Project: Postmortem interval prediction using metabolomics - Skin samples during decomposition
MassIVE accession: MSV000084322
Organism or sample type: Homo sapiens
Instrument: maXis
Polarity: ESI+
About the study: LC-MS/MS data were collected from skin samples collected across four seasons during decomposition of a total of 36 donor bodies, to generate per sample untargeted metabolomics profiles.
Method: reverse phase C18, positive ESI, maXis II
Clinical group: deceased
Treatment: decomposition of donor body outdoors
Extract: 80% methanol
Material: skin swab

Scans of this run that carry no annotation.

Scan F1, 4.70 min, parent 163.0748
100.994/5 | 105.033/29 | 106.031/6 | 153.038/2 | 163.073/100

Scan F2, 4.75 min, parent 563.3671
125.091/34 | 181.103/45 | 197.002/28 | 201.109/29 | 211.126/34 | 227.123/86 | 228.135/47 | 239.153/51 | 243.164/28 | 246.138/29 | 253.164/29 | 261.107/55 | 263.039/28 | 277.180/31 | 307.162/50 | 308.139/36 | 338.110/40 | 353.157/32 | 364.167/29 | 365.141/49 | 393.006/30 | 415.218/36 | 415.240/58 | 416.243/37 | 524.336/33 | 560.262/29 | 561.267/55 | 561.340/100

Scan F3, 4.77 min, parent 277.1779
97.070/19 | 114.900/13 | 124.072/8 | 127.083/17 | 139.080/14 | 145.058/15 | 149.135/15 | 151.112/18 | 152.131/20 | 153.100/17 | 175.073/18 | 211.036/14 | 221.059/15 | 223.089/11 | 233.942/6 | 255.059/23 | 259.235/12 | 263.037/8 | 267.107/7 | 273.090/14 | 277.182/100

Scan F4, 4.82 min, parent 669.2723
91.054/8 | 159.122/7 | 163.054/7 | 183.106/8 | 185.134/11 | 209.143/6 | 228.145/7 | 231.056/6 | 262.997/6 | 273.149/10 | 335.203/7 | 337.108/31 | 338.120/13 | 353.228/7 | 355.288/8 | 363.048/7 | 365.052/8 | 369.183/10 | 433.098/7 | 483.259/6 | 489.236/7 | 545.970/7 | 549.231/17 | 609.204/6 | 609.260/22 | 610.257/9 | 667.248/7 | 669.269/100

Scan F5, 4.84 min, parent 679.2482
307.112/4 | 335.229/6 | 337.104/68 | 338.112/12 | 357.192/5 | 365.040/5 | 365.137/100 | 366.136/27 | 431.216/4

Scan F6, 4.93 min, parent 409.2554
99.038/10 | 133.103/10 | 165.089/9 | 185.098/5 | 190.134/10 | 197.082/11 | 200.106/8 | 201.011/7 | 201.093/3 | 228.137/6 | 263.120/10 | 266.074/5 | 275.166/6 | 289.185/5 | 303.182/6 | 305.097/6 | 313.173/9 | 326.183/7 | 327.137/5 | 337.209/7 | 345.229/7 | 351.169/7 | 369.160/12 | 374.213/7 | 376.234/4 | 391.205/7 | 393.287/8 | 409.252/100

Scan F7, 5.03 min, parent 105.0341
88.451/4 | 105.036/100

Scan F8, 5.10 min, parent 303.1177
85.094/9 | 113.103/20 | 131.078/10 | 133.107/11 | 141.057/10 | 145.015/12 | 160.992/8 | 164.062/9 | 191.107/8 | 196.042/14 | 199.067/11 | 199.113/9 | 207.123/13 | 207.194/13 | 241.158/9 | 242.167/7 | 261.111/7 | 285.170/6 | 285.284/7 | 286.072/7 | 300.932/2 | 303.121/100

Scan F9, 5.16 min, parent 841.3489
109.066/4 | 169.100/4 | 177.089/4 | 197.099/9 | 221.133/7 | 222.123/5 | 223.114/4 | 259.158/4 | 279.152/4 | 279.176/5 | 333.219/4 | 339.196/4 | 340.179/7 | 385.252/5 | 418.236/4 | 421.186/11 | 477.289/4 | 481.218/5 | 499.222/4 | 541.232/6 | 601.214/4 | 601.265/7 | 722.329/4 | 781.320/18 | 782.330/14 | 786.726/11 | 839.320/5 | 841.342/100

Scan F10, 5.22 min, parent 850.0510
183.102/12 | 210.917/8 | 223.102/8 | 227.927/7 | 229.129/7 | 233.080/11 | 243.927/8 | 245.939/12 | 279.240/8 | 289.177/8 | 298.180/13 | 319.942/11 | 328.988/8 | 391.919/7 | 411.885/8 | 411.932/8 | 553.987/8 | 561.191/8 | 563.980/13 | 564.909/10 | 619.194/7 | 655.981/9 | 675.984/16 | 807.840/12 | 807.891/13 | 808.000/100 | 808.993/16 | 850.047/22

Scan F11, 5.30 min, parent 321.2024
105.033/30 | 151.109/19 | 159.137/20 | 160.991/40 | 165.030/25 | 165.105/24 | 169.807/9 | 173.076/20 | 173.094/28 | 195.104/18 | 201.154/14 | 203.098/27 | 208.107/9 | 214.089/41 | 259.206/18 | 261.227/19 | 262.101/19 | 267.102/29 | 277.079/34 | 285.066/50 | 301.204/30 | 301.291/31 | 303.250/30 | 319.134/19 | 319.168/17 | 319.221/60 | 319.297/100

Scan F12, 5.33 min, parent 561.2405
107.084/58 | 161.132/74 | 167.088/71 | 193.084/60 | 207.088/60 | 231.976/56 | 233.037/69 | 247.201/64 | 249.151/57 | 275.078/78 | 275.117/90 | 305.049/81 | 336.243/67 | 337.104/73 | 337.248/69 | 351.191/65 | 353.189/58 | 360.096/63 | 383.239/58 | 419.258/59 | 421.239/65 | 442.203/99 | 515.313/77 | 523.283/64 | 531.291/62 | 541.323/91 | 558.269/58 | 559.301/100

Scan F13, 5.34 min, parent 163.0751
97.993/3 | 105.033/66 | 106.039/8 | 145.105/4 | 163.073/100

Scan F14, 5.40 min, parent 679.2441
337.104/65 | 338.110/13 | 365.136/100 | 366.139/19 | 367.144/5

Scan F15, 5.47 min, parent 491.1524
105.034/45 | 149.058/43 | 160.987/10 | 164.985/4 | 179.002/9 | 197.009/11 | 215.019/7 | 249.047/5 | 267.056/13 | 274.085/5 | 285.066/15 | 286.054/5 | 334.093/100 | 335.071/9 | 335.095/8 | 335.164/4 | 337.106/4 | 345.054/7 | 371.076/19 | 372.079/5 | 389.083/10 | 475.102/34 | 476.097/6

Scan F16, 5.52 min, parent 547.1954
233.078/16 | 337.104/100 | 338.104/16

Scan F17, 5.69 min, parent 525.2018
99.087/7 | 157.098/9 | 157.127/9 | 161.992/6 | 188.113/8 | 193.087/10 | 209.150/6 | 215.162/7 | 216.176/6 | 225.163/7 | 247.034/6 | 267.074/8 | 283.028/6 | 295.172/6 | 305.071/9 | 305.099/21 | 337.098/10 | 337.178/7 | 371.212/8 | 376.269/7 | 379.284/6 | 380.707/6 | 391.096/6 | 403.182/10 | 436.392/6 | 468.245/7 | 522.290/7 | 525.197/100

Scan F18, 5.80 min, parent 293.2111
109.105/33 | 110.121/13 | 120.093/35 | 133.109/63 | 150.101/24 | 163.101/53 | 165.091/46 | 175.077/46 | 177.128/40 | 179.086/49 | 189.126/8 | 193.113/29 | 208.171/39 | 231.143/22 | 234.080/21 | 235.033/26 | 239.121/28 | 257.154/21 | 258.195/38 | 275.207/83 | 277.193/41 | 277.222/25 | 291.177/100 | 291.219/35

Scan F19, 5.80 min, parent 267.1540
105.038/83 | 123.110/51 | 137.000/53 | 139.114/62 | 141.129/41 | 147.097/52 | 149.098/94 | 167.029/50 | 205.198/67 | 215.179/86 | 231.149/55 | 231.212/75 | 249.069/52 | 249.155/100 | 251.201/59

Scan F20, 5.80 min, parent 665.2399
99.038/18 | 137.918/19 | 188.048/18 | 227.126/19 | 254.043/17 | 259.218/16 | 277.220/18 | 332.193/26 | 337.050/19 | 337.105/100 | 338.112/34 | 343.141/14 | 345.167/42 | 349.156/21 | 351.118/62 | 352.071/14 | 352.125/23 | 353.067/16 | 359.184/14 | 365.124/21 | 365.147/15 | 366.030/14 | 366.121/16 | 475.298/15 | 625.534/15 | 663.293/23 | 663.371/18 | 663.431/55

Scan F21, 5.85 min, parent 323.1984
95.084/5 | 137.000/42 | 189.151/10 | 193.051/26 | 195.176/13 | 209.153/13 | 211.041/21 | 211.069/69 | 212.078/22 | 227.064/17 | 249.120/36 | 265.236/15 | 267.136/100 | 268.103/30 | 268.138/39 | 280.082/19 | 287.199/5 | 303.123/6 | 307.264/34 | 308.268/10 | 321.155/14 | 321.202/21 | 321.243/14

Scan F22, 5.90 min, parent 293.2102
84.082/24 | 95.078/15 | 127.116/20 | 135.067/20 | 149.023/18 | 161.021/11 | 167.128/13 | 175.084/18 | 177.081/20 | 177.121/21 | 179.088/26 | 182.039/4 | 209.118/15 | 211.177/15 | 217.126/25 | 227.168/18 | 237.179/6 | 239.107/30 | 247.160/13 | 273.144/24 | 273.733/6 | 275.195/18 | 277.223/14 | 277.333/5 | 293.210/100

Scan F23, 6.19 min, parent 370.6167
95.090/20 | 105.033/90 | 107.032/7 | 123.119/13 | 161.115/11 | 163.033/13 | 163.071/100 | 164.079/39 | 186.105/16 | 221.191/8 | 223.067/14 | 225.211/7 | 229.085/20 | 278.195/11 | 298.184/8 | 309.067/9 | 311.049/10 | 312.029/12 | 315.291/13 | 327.202/12 | 337.009/8 | 339.019/8 | 352.269/9 | 353.263/9 | 354.335/10 | 356.310/8 | 357.002/9 | 368.145/15

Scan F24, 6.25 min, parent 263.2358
94.076/26 | 95.083/83 | 105.072/71 | 107.091/70 | 179.175/62 | 219.158/49 | 219.222/24 | 221.154/62 | 246.226/100

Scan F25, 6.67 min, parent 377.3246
89.057/15 | 99.119/7 | 107.015/3 | 107.050/5 | 107.071/4 | 113.097/3 | 113.128/4 | 127.149/14 | 133.059/3 | 133.089/8 | 151.094/6 | 152.086/5 | 161.118/3 | 173.091/4 | 177.112/7 | 181.191/4 | 183.211/3 | 189.161/3 | 195.079/9 | 195.121/70 | 196.067/4 | 196.093/3 | 196.122/8 | 218.079/4 | 271.269/6 | 333.303/3 | 339.085/4 | 377.320/100

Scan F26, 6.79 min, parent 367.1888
149.130/8 | 162.972/9 | 177.122/8 | 180.986/25 | 181.985/6 | 185.181/5 | 203.912/6 | 237.050/9 | 249.173/4 | 255.057/6 | 255.097/5 | 293.109/9 | 293.264/5 | 311.086/6 | 311.129/14 | 312.125/8 | 313.124/5 | 333.299/6 | 333.694/8 | 349.313/5 | 365.069/4 | 365.135/100 | 367.192/12

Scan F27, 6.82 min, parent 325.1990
75.016/1 | 127.017/1 | 127.069/2 | 155.140/2 | 156.987/2 | 160.996/3 | 177.046/3 | 178.123/2 | 186.197/2 | 191.170/2 | 192.027/3 | 192.190/1 | 195.071/2 | 212.012/2 | 217.981/2 | 219.842/1 | 225.150/2 | 237.171/2 | 239.186/1 | 265.240/2 | 269.141/3 | 284.269/2 | 287.867/2 | 305.245/2 | 307.269/3 | 321.367/1 | 323.245/2 | 325.198/100

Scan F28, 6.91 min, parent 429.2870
125.060/5 | 125.096/6 | 149.055/6 | 157.095/7 | 167.069/18 | 179.018/6 | 179.042/6 | 179.071/100 | 180.074/7 | 195.055/8 | 197.081/17 | 207.065/70 | 225.074/56 | 226.090/8 | 251.109/6 | 251.147/7 | 251.192/6 | 270.157/6 | 281.140/83 | 282.129/11 | 283.187/6 | 297.129/13 | 299.137/10 | 337.201/5 | 355.215/41 | 356.245/7 | 387.325/9 | 413.374/6

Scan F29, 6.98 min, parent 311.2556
95.089/15 | 101.038/21 | 109.096/20 | 111.123/14 | 125.097/31 | 129.096/17 | 149.134/14 | 151.153/15 | 153.117/13 | 153.132/14 | 163.152/38 | 177.162/24 | 183.207/14 | 209.089/14 | 211.119/14 | 229.175/17 | 229.211/20 | 255.232/14 | 267.166/19 | 275.274/42 | 276.274/28 | 285.169/33 | 293.239/34 | 293.290/14 | 303.188/47 | 304.139/14 | 309.219/13 | 311.254/100

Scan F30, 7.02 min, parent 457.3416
151.054/3 | 181.120/3 | 185.143/2 | 199.114/3 | 208.048/2 | 223.139/3 | 237.190/2 | 241.020/2 | 243.180/2 | 249.134/2 | 261.125/3 | 270.169/3 | 271.015/3 | 271.234/4 | 282.150/2 | 287.177/2 | 301.219/3 | 311.239/3 | 314.241/2 | 345.080/2 | 391.325/3 | 399.170/2 | 421.393/3 | 438.254/2 | 441.291/3 | 442.268/2 | 455.342/3 | 457.346/100

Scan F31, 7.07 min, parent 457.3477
134.105/4 | 147.078/4 | 149.097/4 | 175.146/7 | 183.082/4 | 187.148/4 | 205.201/8 | 207.049/4 | 214.144/3 | 231.040/3 | 251.086/4 | 272.093/6 | 303.204/4 | 307.122/4 | 313.153/4 | 314.264/5 | 325.141/4 | 325.292/11 | 327.114/5 | 393.271/5 | 409.314/5 | 411.340/4 | 437.305/4 | 439.286/4 | 441.354/7 | 455.267/7 | 455.349/4 | 457.353/100

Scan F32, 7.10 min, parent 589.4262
105.035/88 | 109.100/69 | 111.081/56 | 117.094/83 | 151.110/58 | 175.138/54 | 189.106/60 | 216.078/66 | 218.155/51 | 221.115/64 | 239.076/56 | 242.158/85 | 256.255/71 | 257.246/53 | 283.008/73 | 291.167/53 | 337.108/84 | 353.205/50 | 368.277/65 | 393.338/64 | 407.364/90 | 411.356/100 | 457.106/61 | 460.129/51 | 491.248/69 | 491.414/56 | 554.413/53 | 587.353/51

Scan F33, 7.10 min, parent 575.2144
139.110/9 | 149.058/7 | 151.029/9 | 191.070/7 | 233.074/24 | 234.080/10 | 261.111/50 | 277.142/7 | 284.264/10 | 291.210/9 | 294.184/8 | 337.107/95 | 338.066/7 | 338.107/34 | 355.333/7 | 365.068/9 | 365.133/100 | 366.141/19 | 395.352/7 | 400.169/7 | 411.375/21 | 412.364/11 | 414.225/9 | 525.242/8 | 560.381/8 | 573.314/13 | 573.359/15 | 573.406/29

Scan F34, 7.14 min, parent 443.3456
173.096/6 | 173.133/6 | 174.137/6 | 183.089/8 | 191.083/7 | 225.076/7 | 225.161/9 | 227.134/6 | 234.086/9 | 237.146/8 | 241.168/6 | 253.150/7 | 259.022/6 | 261.141/6 | 271.114/6 | 274.152/8 | 281.250/9 | 286.214/7 | 313.091/6 | 315.085/17 | 333.105/6 | 366.338/6 | 405.264/6 | 424.320/8 | 428.331/10 | 441.204/6 | 441.301/8 | 443.345/100

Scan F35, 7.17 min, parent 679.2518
337.109/39 | 338.105/14 | 365.136/100 | 366.139/19

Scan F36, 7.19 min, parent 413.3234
83.051/5 | 110.106/8 | 165.088/4 | 171.112/4 | 173.122/7 | 175.106/6 | 191.180/8 | 197.138/6 | 214.130/4 | 237.220/4 | 240.201/4 | 247.195/4 | 255.141/6 | 265.251/5 | 275.258/6 | 277.215/4 | 294.246/4 | 300.191/4 | 305.141/5 | 305.187/5 | 369.277/7 | 372.245/7 | 376.341/4 | 379.328/4 | 396.318/7 | 411.255/6 | 411.366/36 | 413.320/100

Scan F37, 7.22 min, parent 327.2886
97.067/7 | 111.105/5 | 111.119/7 | 119.090/5 | 155.108/5 | 165.088/5 | 165.128/4 | 169.113/9 | 188.074/5 | 207.179/6 | 209.116/5 | 209.192/5 | 227.196/6 | 231.205/4 | 249.253/4 | 267.164/6 | 273.257/5 | 274.200/5 | 281.282/5 | 291.279/10 | 292.272/5 | 307.254/5 | 325.198/100 | 325.260/8

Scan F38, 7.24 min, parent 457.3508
107.092/8 | 111.119/4 | 133.079/3 | 164.122/4 | 172.124/4 | 179.006/3 | 187.146/3 | 197.002/12 | 197.117/4 | 207.054/4 | 214.999/7 | 215.173/5 | 225.066/4 | 237.159/4 | 246.133/4 | 259.173/4 | 271.082/9 | 271.160/4 | 272.100/6 | 278.200/4 | 298.200/4 | 313.248/5 | 327.141/15 | 419.335/4 | 439.333/6 | 441.354/5 | 455.295/5 | 457.350/100

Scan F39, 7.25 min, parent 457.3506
107.084/5 | 151.005/5 | 171.115/4 | 174.108/4 | 175.143/4 | 185.110/5 | 188.153/10 | 191.178/8 | 197.008/8 | 199.168/4 | 207.062/5 | 216.008/4 | 218.104/7 | 223.065/4 | 241.169/5 | 244.075/4 | 271.079/9 | 327.097/7 | 327.140/11 | 369.314/6 | 381.260/6 | 395.318/10 | 421.324/5 | 437.331/5 | 441.332/4 | 455.317/5 | 455.354/7 | 457.348/100

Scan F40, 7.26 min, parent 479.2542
111.085/59 | 121.061/56 | 121.102/43 | 123.079/38 | 134.972/51 | 177.105/60 | 195.082/49 | 207.063/73 | 207.092/57 | 229.216/44 | 246.155/48 | 249.155/64 | 271.152/57 | 279.207/56 | 313.251/62 | 314.175/73 | 319.220/51 | 325.296/77 | 335.237/38 | 377.298/45 | 389.175/40 | 416.294/47 | 423.198/100 | 431.153/73 | 433.269/46 | 462.318/60 | 463.411/53 | 477.246/70

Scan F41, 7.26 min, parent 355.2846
109.102/46 | 129.102/35 | 157.965/16 | 179.183/27 | 181.116/38 | 184.075/52 | 188.977/70 | 239.231/30 | 253.167/46 | 255.125/63 | 261.080/30 | 271.115/42 | 313.298/43 | 314.287/91 | 317.932/37 | 325.216/81 | 331.241/43 | 331.302/100 | 331.347/34 | 332.281/39 | 338.296/50 | 339.256/22 | 349.313/64 | 350.950/16 | 351.304/33 | 353.253/34 | 353.288/30

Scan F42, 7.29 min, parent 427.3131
95.088/60 | 99.116/77 | 127.076/53 | 135.074/71 | 163.148/51 | 185.133/59 | 205.129/54 | 209.136/63 | 215.141/50 | 221.043/49 | 221.123/48 | 225.081/53 | 241.211/64 | 265.257/79 | 271.143/57 | 287.010/52 | 292.138/49 | 298.142/48 | 299.262/63 | 329.993/59 | 368.317/55 | 391.198/62 | 393.340/64 | 394.126/66 | 409.345/89 | 410.354/77 | 411.340/80 | 425.317/100

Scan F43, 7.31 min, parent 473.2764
113.020/39 | 159.026/20 | 185.007/67 | 202.173/16 | 203.018/34 | 205.198/17 | 213.007/28 | 230.944/23 | 231.017/43 | 241.076/20 | 243.082/22 | 259.081/16 | 269.068/17 | 281.250/25 | 287.081/37 | 288.081/20 | 315.150/22 | 343.136/55 | 344.146/37 | 361.156/15 | 371.145/18 | 371.208/100 | 373.219/24 | 399.210/27 | 453.300/18 | 456.345/26 | 471.071/17 | 471.325/78

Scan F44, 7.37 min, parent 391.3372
89.046/12 | 107.053/21 | 129.093/5 | 133.035/20 | 133.073/13 | 133.090/36 | 151.090/19 | 157.104/14 | 175.117/15 | 177.105/18 | 195.120/56 | 212.137/6 | 231.058/12 | 234.085/10 | 245.145/12 | 247.244/13 | 275.156/5 | 276.211/10 | 285.282/10 | 292.168/11 | 352.291/10 | 353.286/12 | 373.277/5 | 373.345/5 | 389.220/9 | 389.253/7 | 391.337/100

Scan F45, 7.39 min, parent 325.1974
91.076/5 | 112.035/2 | 164.107/5 | 208.204/7 | 214.206/5 | 219.215/6 | 287.271/4 | 308.257/2 | 325.194/100

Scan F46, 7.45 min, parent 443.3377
133.102/17 | 167.104/15 | 185.010/17 | 201.141/14 | 203.020/17 | 203.165/15 | 217.148/20 | 223.164/10 | 249.086/14 | 249.163/12 | 257.063/16 | 258.865/9 | 286.197/12 | 295.192/20 | 309.223/11 | 315.100/10 | 340.272/11 | 344.162/12 | 399.330/9 | 407.331/9 | 414.351/11 | 423.331/10 | 423.368/17 | 424.261/11 | 425.348/16 | 441.316/34 | 441.370/18 | 443.334/100

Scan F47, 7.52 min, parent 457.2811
99.037/25 | 109.101/26 | 149.127/27 | 169.014/44 | 172.135/26 | 187.145/21 | 197.004/100 | 198.010/20 | 213.166/20 | 215.020/24 | 234.086/31 | 249.128/30 | 253.025/31 | 267.258/25 | 323.218/27 | 325.272/34 | 327.079/22 | 327.143/57 | 329.120/26 | 342.256/23 | 383.188/21 | 393.342/25 | 401.212/26 | 414.364/24 | 426.293/21 | 437.293/22 | 437.339/20 | 455.328/59

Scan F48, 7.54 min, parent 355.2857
95.020/80 | 135.084/73 | 137.129/64 | 153.146/49 | 170.839/20 | 216.220/20 | 238.258/44 | 293.264/24 | 301.175/52 | 303.295/82 | 310.329/30 | 313.227/40 | 314.299/56 | 331.307/100 | 332.188/69 | 332.696/36 | 333.280/51 | 335.289/42 | 337.183/51 | 337.285/26 | 352.237/92 | 353.271/40 | 353.298/56

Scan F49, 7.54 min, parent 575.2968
99.084/20 | 136.123/19 | 167.130/19 | 178.087/16 | 213.151/24 | 219.209/19 | 233.095/24 | 233.139/18 | 251.160/17 | 261.104/50 | 262.991/16 | 280.216/14 | 281.006/16 | 283.136/16 | 283.232/15 | 287.098/14 | 296.228/15 | 317.120/14 | 337.110/100 | 338.091/32 | 347.146/15 | 365.129/57 | 445.155/15 | 505.288/17 | 522.433/16 | 573.183/18 | 573.343/15 | 575.302/59

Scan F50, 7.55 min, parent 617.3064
97.103/9 | 115.072/4 | 133.087/5 | 197.065/3 | 255.255/4 | 259.034/8 | 269.064/4 | 269.134/9 | 288.173/4 | 293.177/4 | 305.179/4 | 307.086/4 | 315.102/11 | 316.096/5 | 331.075/4 | 331.099/5 | 389.171/10 | 403.218/4 | 405.167/5 | 431.075/4 | 487.164/9 | 515.250/3 | 539.282/3 | 543.267/3 | 614.414/4 | 615.426/4 | 615.447/4 | 617.301/100

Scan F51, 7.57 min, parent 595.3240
99.011/54 | 117.093/18 | 155.057/23 | 179.108/14 | 180.990/100 | 237.046/27 | 253.047/15 | 278.990/19 | 291.063/15 | 293.108/47 | 295.228/22 | 349.184/42 | 353.064/13 | 367.193/21 | 409.121/20 | 409.141/28 | 412.347/28 | 449.162/13 | 465.185/32 | 466.191/16 | 521.258/30 | 522.218/19 | 539.272/25 | 541.448/16 | 579.338/19 | 593.467/14 | 593.505/13 | 595.318/80
